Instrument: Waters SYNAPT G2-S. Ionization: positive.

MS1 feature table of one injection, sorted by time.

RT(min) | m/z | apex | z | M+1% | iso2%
9.70 | 557.414 | 2.0e3 | - | - | -
9.72 | 644.853 | 3.2e3 | - | - | -
9.72 | 811.452 | 2.8e3 | - | - | -
9.72 | 271.091 | 2.6e3 | - | - | -
9.72 | 905.735 | 2.3e3 | - | - | -
9.72 | 679.482 | 2.2e3 | - | - | -
9.74 | 855.704 | 2.7e3 | - | - | -
9.74 | 655.883 | 2.7e3 | - | - | -
9.74 | 598.851 | 2.6e3 | - | - | -
9.75 | 516.301 | 3.2e3 | - | - | -
9.75 | 482.256 | 3.1e3 | - | - | -
9.75 | 833.642 | 2.7e3 | - | - | -
9.75 | 518.779 | 2.5e3 | - | - | -
9.75 | 917.719 | 2.2e3 | - | - | -
9.75 | 596.923 | 2.0e3 | - | - | -
9.77 | 1015.714 | 3.2e3 | - | - | -
9.77 | 601.445 | 3.2e3 | - | - | -
9.77 | 895.736 | 2.7e3 | - | - | -
9.77 | 906.260 | 2.6e3 | - | - | -
9.77 | 452.238 | 2.5e3 | - | - | -
9.77 | 485.854 | 2.2e3 | - | - | -
9.77 | 964.585 | 2.2e3 | - | - | -
9.77 | 413.267 | 2.2e3 | - | - | -
9.77 | 623.504 | 2.0e3 | - | - | -
9.77 | 449.761 | 1.9e3 | - | - | -
9.79 | 848.668 | 3.0e3 | - | - | -
9.79 | 573.359 | 2.4e3 | - | - | -
9.83 | 760.579 | 3.2e3 | - | - | -
9.83 | 467.205 | 1.6e3 | - | - | -
9.87 | 331.059 | 3.1e3 | - | - | -
9.87 | 282.906 | 3.0e3 | - | - | -
9.87 | 90.526 | 2.7e3 | - | - | -
9.87 | 79.019 | 2.6e3 | - | - | -
9.87 | 273.918 | 2.5e3 | - | - | -
9.87 | 284.090 | 2.5e3 | - | - | -
9.87 | 495.104 | 2.4e3 | - | - | -
9.87 | 216.951 | 2.3e3 | - | - | -
9.87 | 453.184 | 2.3e3 | - | - | -
9.87 | 254.571 | 2.3e3 | - | - | -
9.87 | 259.072 | 1.8e3 | - | - | -
9.87 | 108.537 | 1.6e3 | - | - | -
9.87 | 263.577 | 1.4e3 | - | - | -
9.87 | 470.189 | 1.4e3 | - | - | -
9.87 | 130.018 | 1.0e3 | - | - | -
9.87 | 81.521 | 9.0e2 | - | - | -
9.87 | 327.254 | 8.5e2 | - | - | -
9.89 | 442.193 | 2.4e3 | - | - | -
9.89 | 279.911 | 2.4e3 | - | - | -
9.90 | 220.935 | 1.2e3 | - | - | -
